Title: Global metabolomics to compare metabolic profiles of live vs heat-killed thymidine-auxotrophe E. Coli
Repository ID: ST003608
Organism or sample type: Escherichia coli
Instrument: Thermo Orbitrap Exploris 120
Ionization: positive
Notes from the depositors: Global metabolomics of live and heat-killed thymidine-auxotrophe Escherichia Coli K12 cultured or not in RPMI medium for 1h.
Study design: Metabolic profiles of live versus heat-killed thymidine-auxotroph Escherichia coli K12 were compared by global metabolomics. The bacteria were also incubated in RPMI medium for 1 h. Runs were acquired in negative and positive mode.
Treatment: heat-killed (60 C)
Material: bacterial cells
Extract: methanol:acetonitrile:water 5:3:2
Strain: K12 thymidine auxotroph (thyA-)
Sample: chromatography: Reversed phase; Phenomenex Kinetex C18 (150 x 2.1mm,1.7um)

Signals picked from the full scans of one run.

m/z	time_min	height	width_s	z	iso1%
99.014	1.76	4.8e5	67	-	-
379.708	1.76	3.5e5	2	-	-
111.519	1.76	1.3e5	4	-	-
513.287	1.76	4.3e5	1	2	58
550.793	1.76	2.6e5	1	-	-
90.008	1.76	2.4e5	10	-	-
172.956	1.76	2.0e5	2	-	-
758.409	1.76	1.2e5	2	-	-
119.014	1.76	1.1e5	3	-	-
176.143	1.77	3.2e5	4	-	-
91.505	1.77	1.2e5	7	-	-
181.996	1.77	8.3e4	13	-	-
189.148	1.77	6.3e5	2	-	-
563.323	1.77	1.7e5	1	-	-
253.141	1.77	1.6e5	2	-	-
215.125	1.77	1.6e5	1	-	-
170.030	1.78	7.2e5	2	-	-
182.557	1.78	4.4e5	3	-	-
171.049	1.78	3.7e5	2	-	-
191.562	1.78	2.7e5	2	-	-
314.091	1.78	2.4e5	2	-	-
239.175	1.78	2.1e5	3	-	-
659.156	1.79	9.0e5	1	-	-
111.044	1.79	7.3e5	2	-	-
304.107	1.79	7.1e5	2	2	24
211.056	1.79	7.1e5	3	-	-
105.070	1.79	6.9e5	1	-	-
446.170	1.79	6.8e5	1	2	56
65.805	1.79	6.6e5	1	-	-
252.064	1.79	6.1e5	1	-	-
459.257	1.79	5.8e5	2	-	-
622.171	1.79	5.2e5	1	-	-
384.050	1.79	4.8e5	2	-	-
192.035	1.79	4.7e5	1	-	-
661.153	1.79	4.5e5	2	-	-
363.238	1.79	3.8e5	3	-	-
159.080	1.79	3.1e5	1	-	-
262.022	1.79	3.1e5	2	-	-
265.097	1.79	2.7e5	1	-	-
191.543	1.79	2.7e5	3	-	-
